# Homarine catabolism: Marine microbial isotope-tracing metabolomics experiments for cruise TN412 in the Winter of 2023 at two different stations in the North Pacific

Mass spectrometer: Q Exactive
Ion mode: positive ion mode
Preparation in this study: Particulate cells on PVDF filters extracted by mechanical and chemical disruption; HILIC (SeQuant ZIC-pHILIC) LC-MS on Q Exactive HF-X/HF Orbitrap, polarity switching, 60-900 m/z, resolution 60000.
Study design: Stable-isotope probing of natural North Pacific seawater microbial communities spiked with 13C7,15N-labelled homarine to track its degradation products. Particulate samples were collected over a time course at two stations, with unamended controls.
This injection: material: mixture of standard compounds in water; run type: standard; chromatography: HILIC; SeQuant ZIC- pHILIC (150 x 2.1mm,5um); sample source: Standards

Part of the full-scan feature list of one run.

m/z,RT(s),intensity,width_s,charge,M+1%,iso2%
173.059,622,4.9e4,7,-,-,-
120.024,622,4.7e4,4,-,-,-
259.009,622,4.3e4,18,-,-,-
121.958,622,4.2e4,29,-,-,-
73.029,622,6.8e4,8,-,-,-
443.081,622,6.3e4,7,-,-,-
199.997,622,6.1e4,16,-,-,-
125.020,622,4.4e4,42,-,-,-
241.004,622,4.3e4,32,-,-,-
113.109,623,1.3e5,8,-,-,-
134.641,623,7.4e4,10,-,-,-
142.086,623,5.6e4,22,-,-,-
234.185,623,3.1e4,21,-,-,-
100.040,624,2.2e5,5,-,-,-
111.056,624,2.0e5,4,-,-,-
87.056,624,1.9e5,7,-,-,-
207.124,624,1.9e5,6,-,-,-
176.093,624,1.8e5,6,-,-,-
141.066,624,1.5e5,7,-,-,-
123.056,624,1.5e5,7,-,-,-
195.088,624,1.4e5,7,-,-,-
96.056,624,9.2e4,5,-,-,-
128.954,624,9.0e4,14,-,-,-
105.070,624,8.9e4,15,-,-,-
94.547,624,7.8e4,7,-,-,-
111.067,624,7.7e4,10,-,-,-
135.456,624,7.0e4,11,-,-,-
60.058,624,5.6e4,21,-,-,-
274.139,624,5.0e4,11,-,-,-
186.944,624,4.5e4,20,-,-,-
248.170,624,3.4e4,7,-,-,-
113.109,625,1.0e5,5,-,-,-
93.041,625,5.6e4,25,-,-,-
73.533,625,4.9e4,10,-,-,-
142.054,625,4.7e4,7,-,-,-
313.176,625,4.4e4,11,-,-,-
488.178,626,1.8e5,12,1,30,-
75.100,626,5.9e4,32,-,-,-
130.159,626,5.4e4,49,-,-,-
85.029,627,1.4e5,9,-,-,-
